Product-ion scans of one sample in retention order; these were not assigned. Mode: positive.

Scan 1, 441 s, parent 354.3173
98.1099 9
99.0595 8
113.0799 11
117.0716 9
121.1026 8
131.0896 11
141.1560 8
147.0830 33
164.1181 10
231.1412 8
251.2728 8
272.1374 6
289.2627 6
290.0786 7
313.2872 48
314.2907 13
331.3022 70
332.2985 35
332.3822 4
335.2812 8
336.2884 9
336.3266 16
338.3489 11
339.2902 2
349.3080 6
350.3151 6
354.3185 100

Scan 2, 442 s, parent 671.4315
89.0575 7
105.0455 7
133.0829 8
143.9855 7
181.1391 13
184.1478 10
195.9758 8
210.1169 13
239.1582 8
247.1675 9
283.1752 7
283.2703 11
284.2741 8
285.1396 8
291.2118 9
297.9915 7
299.2569 7
305.1670 7
311.2916 17
374.2625 9
390.3224 7
417.2606 8
467.3517 9
477.2339 8
491.1967 7
639.3680 8
669.2739 9
671.4314 100

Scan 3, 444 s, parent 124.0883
123.0776 9
123.0916 7
124.0337 14
124.0868 100

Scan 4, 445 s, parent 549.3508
81.0689 2
153.0934 2
183.0463 4
183.0931 3
185.1153 18
205.1165 3
215.1601 3
235.1289 2
247.0668 10
254.1954 2
265.0796 14
267.0963 4
283.1710 6
283.2579 6
303.1763 2
311.2891 3
322.1446 2
334.2018 2
368.2720 2
375.2075 3
405.2383 4
406.2304 3
409.1957 25
410.2095 2
461.2761 2
484.2122 2
547.3471 2
549.3537 100

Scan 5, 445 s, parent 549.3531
90.0624 3
97.1005 3
117.0940 6
147.0570 2
165.0907 2
175.1283 3
176.1362 3
185.1169 13
215.1632 3
237.1254 3
243.2054 3
247.0732 4
248.0715 3
265.0821 19
266.0831 4
283.2629 16
302.1902 2
309.2278 2
311.2896 12
312.2943 8
409.1945 35
410.1988 13
411.2347 3
530.3784 4
535.3364 2
535.3851 4
547.3758 5
549.3524 100

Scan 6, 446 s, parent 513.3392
89.0591 3
107.0477 3
107.0745 4
111.0751 4
157.0999 4
177.0501 2
213.1046 3
223.0949 3
241.1992 3
262.2247 3
275.1112 12
276.1123 3
283.2521 2
339.1917 3
429.3152 1
455.3150 3
472.2298 2
474.9863 3
477.2632 3
510.4381 4
511.1512 1
511.2570 4
511.3324 3
511.3776 4
513.3376 100

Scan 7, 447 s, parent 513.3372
125.1249 4
137.0900 4
149.0934 6
177.1138 7
196.1094 5
209.1143 6
217.1109 9
254.0975 5
276.1081 5
301.1776 5
339.2227 4
339.3232 3
367.2079 4
413.3341 4
417.2384 5
432.2316 4
455.3376 5
460.3718 4
493.3764 4
511.2984 5
511.3318 3
513.3369 100

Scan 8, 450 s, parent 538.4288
268.1268 3
283.2631 100
284.2654 15
299.3029 3
521.4113 12
522.4034 5
523.4064 3
538.4272 19

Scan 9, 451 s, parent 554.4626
117.0917 21
133.0856 13
175.1376 10
207.0444 10
223.0636 24
224.0644 19
266.9934 12
283.1838 14
285.0150 13
293.2825 11
297.0889 21
299.0589 35
301.2065 33
316.1883 12
317.2431 10
327.2000 14
331.3035 11
337.2538 13
339.3357 11
355.0633 28
371.0977 26
372.1020 29
374.0759 14
415.2373 13
537.4448 64
538.4453 12
552.3657 11
554.4637 100

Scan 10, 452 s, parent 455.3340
126.1355 1
149.0252 2
151.0957 1
181.1229 1
276.1664 1
291.1599 1
315.1588 1
329.1407 1
375.3505 1
376.3455 1
453.2581 1
453.3187 1
455.3347 100

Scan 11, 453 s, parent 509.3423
89.0570 4
133.0863 9
157.1169 4
168.0376 11
177.1120 6
199.1276 4
203.0346 3
225.0318 4
231.2126 4
235.2007 5
253.1034 4
283.1757 4
293.1595 4
295.1911 4
301.1562 4
310.3138 5
311.3014 5
411.3146 4
437.2035 4
466.3430 3
491.3125 4
493.4055 25
493.5870 5
494.4143 4
494.4565 4
506.4235 6
507.3396 4
509.3444 100

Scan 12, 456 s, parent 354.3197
95.0345 12
113.0721 6
123.0792 3
127.0952 12
165.1589 10
193.1956 9
223.2424 10
251.2739 10
295.2881 10
306.2854 7
310.1654 8
313.2914 42
314.2958 7
314.6917 3
330.2837 10
331.3025 100
331.6551 3
332.2876 17
332.3167 36
333.2978 8
349.3156 12
350.3270 13
354.3157 55

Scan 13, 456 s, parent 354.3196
79.0229 9
99.0605 5
110.1051 8
131.0895 12
241.2165 8
253.2841 7
261.0220 7
277.0033 5
301.2519 6
311.2789 10
312.1397 5
313.2924 7
315.1300 3
331.2983 100
332.3092 15
335.3269 7
336.2961 6
344.0472 3
349.3081 11
354.3176 59

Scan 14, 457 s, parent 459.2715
107.0916 3
111.1191 3
116.1161 2
123.1161 3
143.0658 3
175.1444 2
185.1187 6
229.1585 2
239.1480 3
271.2155 2
282.2511 2
313.1539 2
313.2803 6
315.1526 4
316.1540 2
317.1666 2
327.2710 2
333.1323 4
334.1428 4
376.0985 2
387.1792 2
400.3238 2
433.2428 2
440.3348 2
456.2726 4
456.3065 2
457.2921 82
459.2725 100

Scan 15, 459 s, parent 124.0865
124.0344 14
124.0858 100
124.1239 1

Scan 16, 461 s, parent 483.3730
83.0461 11
97.1045 12
123.0453 12
125.0946 19
189.1072 13
227.1361 9
229.1557 9
239.2313 4
242.2177 7
269.0004 5
271.8667 2
280.1096 8
310.3182 7
331.7887 6
379.1762 8
381.3075 8
394.2002 3
431.3524 7
448.2458 7
463.4070 5
476.2724 6
481.2362 6
481.3597 24
483.3690 100

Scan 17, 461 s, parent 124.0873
123.0932 7
124.0348 15
124.0872 100
124.4321 2
124.5172 2

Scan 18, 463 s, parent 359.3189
81.0717 5
83.0866 6
95.0867 29
97.1040 7
98.1021 4
109.0973 6
125.1305 6
127.1500 5
137.1302 7
138.1353 4
139.1500 5
141.1639 4
163.0743 5
193.1878 5
243.0800 5
249.1145 7
249.2523 5
267.2665 100
268.2735 21
269.2886 5
285.2782 13
303.2881 3
341.3030 89
342.3079 21
343.3201 5
357.2367 3
357.2899 3
359.3177 6

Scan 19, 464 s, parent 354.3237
95.0170 5
97.0507 6
99.0630 4
111.0464 4
116.0296 4
117.0778 8
126.1411 4
129.0759 3
131.0877 4
140.0912 3
148.0864 5
149.0932 4
174.0660 4
183.1382 4
252.2262 4
265.1075 4
273.2297 3
313.2533 4
313.2904 27
314.2975 8
331.2463 5
331.3054 90
332.3065 16
333.3049 4
333.3319 4
349.3075 13
352.1875 5
354.3203 100

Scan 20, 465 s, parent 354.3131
77.0036 3
93.0309 3
95.0210 4
100.0726 3
101.0450 5
117.0711 4
131.0898 5
147.0808 3
177.1420 2
208.1179 3
233.0243 2
253.2858 3
257.2433 2
290.2547 2
311.2711 3
312.2866 2
313.2978 17
315.2981 4
319.1873 2
331.3036 100
332.3034 8
333.3011 4
338.0949 2
349.3097 18

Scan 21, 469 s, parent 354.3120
89.0416 4
93.0330 6
97.0992 6
101.0674 7
107.0539 6
117.0713 13
127.0947 8
129.0718 5
131.0908 17
147.0825 5
148.0824 6
169.1234 7
211.0566 6
225.2104 7
237.1076 6
267.2548 7
279.1982 5
289.2571 5
293.1488 6
295.2812 7
313.2958 25
314.3110 4
315.1617 3
331.3031 100
332.3037 28
349.3241 6
350.3176 11

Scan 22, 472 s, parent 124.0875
123.0959 7
123.9702 6
124.0876 100

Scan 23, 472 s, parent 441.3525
113.0396 3
183.0562 3
219.0978 2
237.2160 3
239.0956 5
240.2678 3
253.1891 2
254.0600 3
255.1079 2
255.1392 1
265.2554 1
278.1403 2
310.3072 3
324.1390 3
338.3048 2
381.2337 2
401.2298 2
405.3166 3
439.2029 4
439.2305 4
439.3474 6
441.3554 100

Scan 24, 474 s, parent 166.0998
124.0903 29
151.0051 4
166.0969 100

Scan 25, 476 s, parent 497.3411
114.0910 10
136.0675 10
177.0960 16
180.1107 7
193.0802 10
221.1409 8
237.1054 6
255.1159 7
257.1781 11
293.1298 9
327.1229 8
421.2175 6
459.3326 10
475.3912 11
494.4583 8
495.3485 13
497.3430 100

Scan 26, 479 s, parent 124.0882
123.0896 10
124.0382 2
124.0860 100
124.2503 1

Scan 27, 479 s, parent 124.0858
123.0844 3
124.0374 27
124.0870 100
124.1685 1

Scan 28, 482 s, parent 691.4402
102.0626 4
171.1008 7
209.0779 9
211.0916 8
227.1334 14
228.1310 7
234.1600 6
245.1106 5
312.2889 4
313.3001 4
317.2642 5
356.2236 4
397.2157 9
398.2352 4
415.2305 9
435.1985 15
437.2134 15
483.3706 12
503.3267 5
505.3480 31
506.2741 5
506.3473 11
507.3499 4
519.2925 4
654.4724 5
689.4392 7
689.4830 7
691.4391 100

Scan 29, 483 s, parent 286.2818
103.0803 71
107.0820 44
111.1143 25
121.0997 27
122.1089 17
123.0799 26
132.1099 19
181.1496 34
185.1584 14
195.0948 24
197.0792 29
201.1818 13
202.1809 12
205.1728 18
205.1953 14
211.1259 22
215.1897 19
226.1096 19
249.1901 20
265.2495 14
267.1568 16
271.2327 17
284.2910 15
286.2814 100

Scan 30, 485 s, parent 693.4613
87.0455 2
101.0584 6
133.0861 2
169.0292 2
183.1055 2
189.1064 2
190.1145 2
203.1064 2
217.1392 2
223.0941 2
227.1265 5
228.1348 2
229.1239 2
289.2028 2
309.0985 2
331.1682 2
347.1369 2
423.2013 2
437.2137 6
483.3701 2
505.3488 11
506.3553 6
507.3567 2
656.0214 2
690.4600 2
691.4324 5
691.4962 2
693.4556 100

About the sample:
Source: Homo sapiens
MS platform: maXis
Preparation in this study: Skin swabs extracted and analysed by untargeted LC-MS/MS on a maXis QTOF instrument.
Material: skin swab
Clinical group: healthy
Title: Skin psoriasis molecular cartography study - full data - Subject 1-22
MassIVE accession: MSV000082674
